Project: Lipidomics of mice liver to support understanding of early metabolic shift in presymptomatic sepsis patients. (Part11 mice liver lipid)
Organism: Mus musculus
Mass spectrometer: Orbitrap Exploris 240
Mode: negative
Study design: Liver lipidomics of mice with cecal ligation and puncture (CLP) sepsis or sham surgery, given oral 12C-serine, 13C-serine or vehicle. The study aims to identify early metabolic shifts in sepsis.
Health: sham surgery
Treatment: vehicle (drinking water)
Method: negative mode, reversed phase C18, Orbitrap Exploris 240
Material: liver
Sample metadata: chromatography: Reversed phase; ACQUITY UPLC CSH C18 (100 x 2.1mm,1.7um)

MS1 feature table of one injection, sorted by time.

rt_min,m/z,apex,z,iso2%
4.67,209.834,1.1e5,-,-
4.67,212.911,1.0e5,-,-
4.67,239.949,1.0e5,-,-
4.67,218.817,9.3e4,-,-
4.67,242.898,8.0e4,-,-
4.67,225.799,7.6e4,-,-
4.67,303.939,7.3e4,-,-
4.67,220.814,7.3e4,-,-
4.67,228.846,7.0e4,-,-
4.67,227.795,6.9e4,-,-
4.70,695.130,9.3e4,1,-
4.72,368.889,9.1e4,-,-
4.73,918.032,3.7e5,-,-
4.73,378.918,2.8e5,-,-
4.73,508.876,2.5e5,-,-
4.73,916.177,1.5e5,-,-
4.74,830.193,3.8e5,1,-
4.74,887.134,3.8e5,1,-
4.74,917.166,3.5e5,1,59
4.74,203.074,2.8e5,-,-
4.74,872.544,2.1e5,1,-
4.74,297.047,2.1e5,-,-
4.74,915.190,2.0e5,-,-
4.74,931.073,1.4e5,1,93
4.74,828.196,1.2e5,-,-
4.74,486.882,9.8e4,-,-
4.74,906.111,8.8e4,-,-
4.75,829.193,4.4e5,-,-
4.75,845.165,4.0e5,1,-
4.75,941.147,3.4e5,1,53
4.75,310.931,3.4e5,-,-
4.75,201.071,2.5e5,-,-
4.75,839.173,1.8e5,-,-
4.75,638.833,1.8e5,-,-
4.75,929.071,1.6e5,-,-
4.75,837.175,1.6e5,-,-
4.75,847.086,1.4e5,-,-
4.75,928.070,1.2e5,-,-
4.75,849.083,1.2e5,-,-
4.75,863.130,1.2e5,-,-
4.75,706.821,1.1e5,-,-
4.75,418.894,1.0e5,-,-
4.75,492.898,8.4e4,-,-
4.75,305.917,7.4e4,-,-
4.76,847.161,4.6e5,1,45
4.76,225.025,3.4e5,-,-
4.76,886.133,3.4e5,-,-
4.76,502.859,3.4e5,-,-
4.76,871.184,3.0e5,1,-
4.76,944.065,3.0e5,1,-
4.76,942.068,2.6e5,1,-
4.76,890.173,2.2e5,1,-
4.76,889.173,1.9e5,-,-
4.76,227.494,1.4e5,-,-
4.76,919.079,1.4e5,-,-
4.76,952.095,1.3e5,-,-
4.76,887.210,1.3e5,-,-
4.76,322.887,1.1e5,-,-
4.76,320.886,7.9e4,-,-
4.77,915.089,2.1e5,1,77
4.77,880.059,1.6e5,-,-
4.77,899.080,1.3e5,-,-
4.77,857.114,1.1e5,-,-
4.77,300.902,8.6e4,-,-
4.78,919.031,2.3e5,-,-
4.78,941.037,1.1e5,-,-
4.78,927.073,1.1e5,-,-
4.79,259.934,7.8e4,-,-
4.79,424.911,6.9e4,-,-
4.80,618.477,2.0e5,1,-
4.80,822.527,9.1e4,-,-
4.83,857.518,2.3e5,1,-
4.85,695.130,1.1e5,1,42
4.85,887.504,7.8e4,-,-
4.87,407.295,1.1e5,1,-
4.90,857.131,1.2e5,1,57
4.91,916.007,4.3e5,1,49
4.91,924.038,1.7e5,1,69
4.91,877.113,1.7e5,1,86
4.91,905.979,1.6e5,1,48
4.91,779.115,1.3e5,1,102
4.91,743.486,9.3e4,1,-
4.91,903.980,9.1e4,1,-
4.92,914.009,3.2e5,1,-
5.00,798.529,1.6e5,1,16
5.03,784.492,1.8e5,1,11
5.03,922.559,1.2e5,1,34
5.06,848.544,3.9e5,1,20
5.11,588.466,3.4e5,1,9
5.13,795.517,1.1e5,1,-
5.14,704.026,4.2e5,1,92
5.14,667.135,3.4e5,1,38
5.14,708.021,1.9e5,1,16
5.14,709.181,9.4e4,1,26
5.14,695.995,9.0e4,1,54
5.14,728.108,7.0e4,-,-
5.16,714.054,3.3e5,1,78
5.16,724.083,9.1e4,1,-
5.17,822.529,2.4e5,1,-
5.17,409.311,1.5e5,1,-
5.18,881.518,4.4e5,1,20
5.21,235.926,4.2e5,-,-
5.21,215.868,3.9e5,-,-
5.21,207.837,3.8e5,-,-
5.21,225.897,3.6e5,-,-
5.21,205.840,3.3e5,-,-
5.21,239.949,3.3e5,-,-
5.21,217.866,2.9e5,-,-
5.21,229.920,2.2e5,-,-
5.21,231.932,1.7e5,-,-
5.21,231.917,1.5e5,-,-
5.21,241.947,1.4e5,-,-
5.21,313.968,1.1e5,-,-
5.21,227.894,1.1e5,-,-
5.21,361.889,1.0e5,-,-
5.21,225.799,1.0e5,-,-
5.21,205.988,1.0e5,-,-
5.21,252.927,9.3e4,-,-
5.21,303.939,9.3e4,-,-
5.21,231.871,8.9e4,-,-
5.21,239.903,8.3e4,-,-
5.21,305.936,8.3e4,-,-
5.21,365.884,8.0e4,-,-
5.21,297.869,7.3e4,-,-
5.21,242.898,7.2e4,-,-
5.21,221.889,7.0e4,-,-
5.24,892.531,1.7e5,1,-
5.24,755.114,8.1e4,-,-
5.24,829.115,7.9e4,-,-
5.25,1022.488,8.6e4,-,-
5.25,368.889,8.3e4,-,-
5.27,201.071,1.3e5,-,-
5.27,681.421,1.2e5,1,-
5.27,883.028,1.1e5,-,-
5.27,232.915,9.1e4,-,-
5.27,954.500,8.9e4,-,-
5.28,203.087,2.9e5,-,-
5.28,632.493,2.1e5,1,-
5.28,789.144,2.0e5,1,71
5.28,833.034,1.7e5,1,91
5.28,815.140,1.2e5,-,-
5.28,203.074,1.2e5,-,-
5.28,893.084,7.7e4,-,-
5.28,909.087,7.7e4,1,-
5.29,802.121,2.4e5,1,56
5.29,831.113,2.1e5,1,90
5.29,816.140,1.0e5,1,-
5.29,812.126,9.0e4,-,-
5.30,868.003,4.3e5,1,-
5.30,888.061,2.2e5,1,55
5.30,588.466,1.1e5,1,-
5.30,228.846,7.9e4,-,-
5.31,209.834,8.3e4,-,-
5.32,890.449,1.1e5,1,-
5.33,958.436,7.8e4,1,-
5.34,828.479,1.7e5,1,-
5.34,916.531,1.3e5,1,-
5.34,907.534,1.1e5,1,-
5.34,896.466,7.7e4,1,-
5.34,978.502,7.1e4,1,-
5.34,834.507,6.8e4,1,-
5.35,966.546,8.3e4,1,-
5.40,760.492,1.5e5,1,15
5.40,1007.149,1.1e5,1,-
5.40,929.132,7.9e4,1,102
5.41,824.068,3.7e5,1,46
5.41,822.070,3.2e5,1,-
5.41,893.155,2.5e5,1,72
5.41,832.099,1.8e5,-,-
5.41,834.097,1.6e5,1,26
5.41,1009.127,1.5e5,1,63
5.41,814.040,1.4e5,1,62
5.41,785.180,8.9e4,1,59
5.41,803.104,7.2e4,1,52
5.41,220.814,7.0e4,-,-
5.42,812.042,1.0e5,1,-
5.45,200.859,8.6e4,-,-
5.50,832.513,7.0e4,1,-
5.51,955.486,1.0e5,1,-
5.51,942.490,9.2e4,-,-
5.52,987.476,3.1e5,1,18
5.52,1055.464,2.1e5,1,21
5.52,993.492,2.0e5,1,-
5.52,973.487,1.2e5,1,-
5.52,915.477,1.2e5,1,37
5.52,1123.448,1.1e5,1,27
5.52,734.477,8.6e4,1,-
5.52,977.462,7.4e4,1,-
5.52,1139.417,7.4e4,1,-
5.53,857.132,3.7e5,1,-
5.53,779.115,2.9e5,1,84
5.53,798.529,2.3e5,1,17
5.53,806.135,2.2e5,1,49
5.53,789.144,7.7e4,1,64
5.54,878.032,4.0e5,1,92
5.54,870.001,1.6e5,1,34
5.54,888.061,1.5e5,1,85
5.54,868.004,1.4e5,1,-
5.54,299.866,6.9e4,-,-
5.61,736.492,2.0e5,1,18
5.64,956.150,1.4e5,1,67
5.64,929.132,9.7e4,1,104
5.64,988.540,7.5e4,1,-
5.64,1134.474,7.1e4,-,-
5.65,1009.130,2.4e5,1,71
5.65,1026.509,7.7e4,1,-
5.65,891.550,7.6e4,-,-
5.65,1030.048,6.9e4,1,-
5.66,1004.518,3.7e5,1,23
5.66,864.531,2.4e5,1,47
5.66,504.135,1.2e5,1,-
5.66,804.106,1.2e5,-,-
5.66,263.889,1.1e5,-,-
5.66,927.525,1.1e5,-,-
5.66,958.521,8.5e4,1,-
5.66,932.131,7.2e4,-,-
5.67,1072.506,2.6e5,1,26
5.67,1007.147,2.3e5,1,-
5.67,1010.535,2.3e5,1,23
5.67,932.518,1.2e5,1,55
5.67,1078.522,8.9e4,1,-
5.67,1202.462,7.2e4,1,-
5.67,999.504,7.2e4,-,-
5.68,1013.491,1.8e5,1,-
5.68,502.137,1.6e5,-,-
5.68,492.109,1.2e5,-,-
5.68,494.106,1.1e5,-,-
5.68,1000.506,9.2e4,1,-
5.68,201.071,8.4e4,-,-
5.68,866.449,8.1e4,-,-
5.68,1022.492,7.3e4,1,-
5.69,951.521,3.8e5,1,16
5.69,1081.478,1.7e5,1,-
5.69,1019.507,1.3e5,1,-
5.69,1140.494,1.3e5,-,-
5.69,274.960,9.3e4,-,-
5.69,941.493,8.4e4,-,-
5.70,744.139,1.8e5,1,-
5.70,804.479,9.9e4,1,-
5.70,963.474,7.3e4,-,-
5.71,828.479,1.3e5,1,-
5.71,901.505,1.2e5,1,-
5.71,892.530,1.1e5,1,-
5.71,789.144,1.0e5,1,51
5.71,801.121,8.6e4,-,-
5.72,810.507,2.3e5,1,13
5.72,857.131,1.0e5,1,-
5.72,859.108,1.0e5,-,-
5.72,861.108,7.8e4,-,-
5.74,829.115,3.6e5,1,57
5.74,863.163,1.1e5,1,67
5.75,817.156,7.9e4,1,-
5.76,916.531,8.4e4,1,-
5.80,1007.148,1.8e5,-,-
5.81,803.105,1.8e5,1,68
5.81,1028.049,1.1e5,1,106
5.81,956.150,9.5e4,1,88
5.81,929.132,9.5e4,-,-
5.82,931.131,1.2e5,1,58
5.83,1009.124,4.1e5,1,76
5.83,1008.149,1.6e5,-,-
5.85,733.549,1.1e5,1,-
5.85,930.132,9.9e4,-,-
5.86,808.512,1.1e5,1,-
5.86,780.042,8.3e4,1,43
5.87,769.148,3.4e5,1,48
5.88,989.491,7.3e4,1,-
5.90,927.521,1.2e5,1,-
5.90,223.839,6.8e4,-,-
5.91,836.544,3.9e5,1,15
5.93,255.822,1.5e5,-,-
5.95,831.112,1.2e5,1,66
5.95,802.122,1.1e5,1,69
5.96,878.032,3.7e5,1,84
5.96,806.135,3.3e5,1,56
5.96,870.001,3.2e5,1,40
5.96,868.003,2.2e5,1,-
5.96,905.114,8.8e4,1,49
5.98,257.819,1.5e5,-,-
5.98,909.090,7.9e4,-,-
5.98,219.892,7.2e4,-,-
5.99,261.892,1.2e5,-,-
5.99,220.814,9.0e4,-,-
5.99,888.061,7.8e4,1,64
5.99,218.817,7.3e4,-,-
6.01,221.842,3.3e5,-,-
6.02,607.328,2.2e5,1,-
6.02,954.124,7.1e4,1,-
6.03,346.018,4.6e5,1,-
6.03,254.957,1.7e5,-,-
6.03,229.874,1.2e5,-,-
6.03,239.949,1.0e5,-,-
6.03,343.994,1.0e5,-,-
6.03,342.051,8.0e4,-,-
6.04,204.974,2.5e5,-,-
6.04,228.960,2.2e5,-,-
6.04,306.937,1.4e5,-,-
6.04,922.482,1.3e5,-,-
6.04,828.562,1.2e5,1,-
6.04,602.482,1.1e5,-,-
6.04,491.359,1.0e5,-,-
6.04,203.978,8.0e4,-,-
6.04,212.946,7.7e4,-,-
6.04,366.911,7.0e4,-,-
6.06,1048.504,3.8e5,1,-
6.06,840.531,3.8e5,1,41
6.06,854.495,3.7e5,1,18
6.06,892.531,3.0e5,1,-
6.06,252.996,2.7e5,-,-
6.06,867.550,1.5e5,-,-
6.06,1054.521,1.1e5,-,-
6.06,960.521,1.1e5,-,-
6.06,970.494,1.1e5,-,-
6.06,1022.490,1.0e5,-,-
6.06,844.467,9.0e4,-,-
6.06,1040.479,8.9e4,-,-
6.06,1052.441,8.3e4,-,-
6.06,535.289,8.3e4,-,-
6.06,1002.507,7.9e4,-,-
6.06,906.447,7.6e4,-,-
6.07,746.168,3.4e5,1,48
6.07,916.464,2.2e5,1,-
6.07,902.523,2.0e5,1,-
6.07,954.503,1.9e5,1,-
6.07,869.535,1.9e5,-,-
6.07,790.516,1.6e5,-,-
6.07,465.247,1.2e5,-,-
6.07,1038.477,9.6e4,-,-
6.07,313.054,9.0e4,-,-
6.07,1110.475,8.7e4,1,-
6.07,819.150,7.7e4,-,-
6.07,300.013,7.1e4,-,-
6.08,719.149,3.4e5,1,90
6.08,593.122,2.6e5,1,45
6.08,1116.493,2.1e5,1,-
6.08,884.538,2.0e5,-,-
6.08,908.518,1.8e5,-,-
6.08,817.151,1.7e5,-,-
6.08,984.453,1.6e5,-,-
6.08,998.489,1.6e5,-,-
6.08,935.529,1.3e5,-,-
6.08,934.521,1.2e5,-,-
6.08,864.070,1.2e5,1,65
6.08,814.516,1.1e5,1,-
6.08,964.540,1.1e5,1,-
6.08,984.537,8.0e4,-,-
6.08,683.171,8.0e4,-,-
6.09,986.534,3.2e5,1,-
6.09,203.074,2.5e5,-,-
6.09,862.559,2.0e5,1,-
6.09,930.501,1.9e5,1,-
6.09,909.520,1.9e5,-,-
6.09,1005.095,1.5e5,-,-
6.09,900.575,1.2e5,-,-
6.09,858.504,8.4e4,-,-
6.09,1008.093,8.1e4,-,-
6.10,868.531,3.9e5,-,-
6.10,201.071,2.0e5,-,-
6.10,227.494,1.2e5,-,-
6.10,1002.093,1.1e5,-,-
6.10,852.512,1.1e5,-,-
6.10,1003.514,8.4e4,-,-
6.11,936.520,1.4e5,-,-
6.11,1028.114,1.3e5,-,-
6.11,820.513,1.2e5,-,-
6.11,965.108,1.2e5,-,-
6.11,964.109,8.0e4,-,-
6.12,992.187,2.9e5,-,-
6.12,1016.087,2.8e5,-,-
6.12,989.210,2.2e5,-,-
6.12,963.191,2.0e5,1,-
6.12,902.215,1.6e5,-,-
6.12,906.209,1.5e5,1,-
6.12,1103.140,1.2e5,1,102
6.13,224.027,4.2e5,-,-
6.13,387.097,3.6e5,1,23
6.13,919.182,3.2e5,-,-
6.13,1015.164,2.7e5,-,-
6.13,960.139,1.9e5,1,97
6.13,1003.092,1.5e5,1,-
6.13,931.132,1.5e5,-,-
6.14,297.047,4.1e5,1,-
6.14,225.025,3.2e5,-,-
6.14,913.191,1.4e5,-,-
6.14,1027.115,1.4e5,-,-
6.14,954.079,1.0e5,-,-
6.14,895.155,9.9e4,-,-
6.14,896.152,9.9e4,-,-
6.14,912.193,8.7e4,-,-
6.14,966.170,8.2e4,-,-
6.15,1018.084,3.6e5,1,50
6.15,1016.165,3.0e5,1,35
6.15,1017.085,2.9e5,-,-
6.15,993.186,2.6e5,1,28
6.15,995.047,2.3e5,-,-
6.15,960.150,1.8e5,1,100
6.15,923.105,1.7e5,-,-
6.15,965.188,1.6e5,-,-
6.15,990.201,1.5e5,-,-
6.15,990.108,1.1e5,1,-
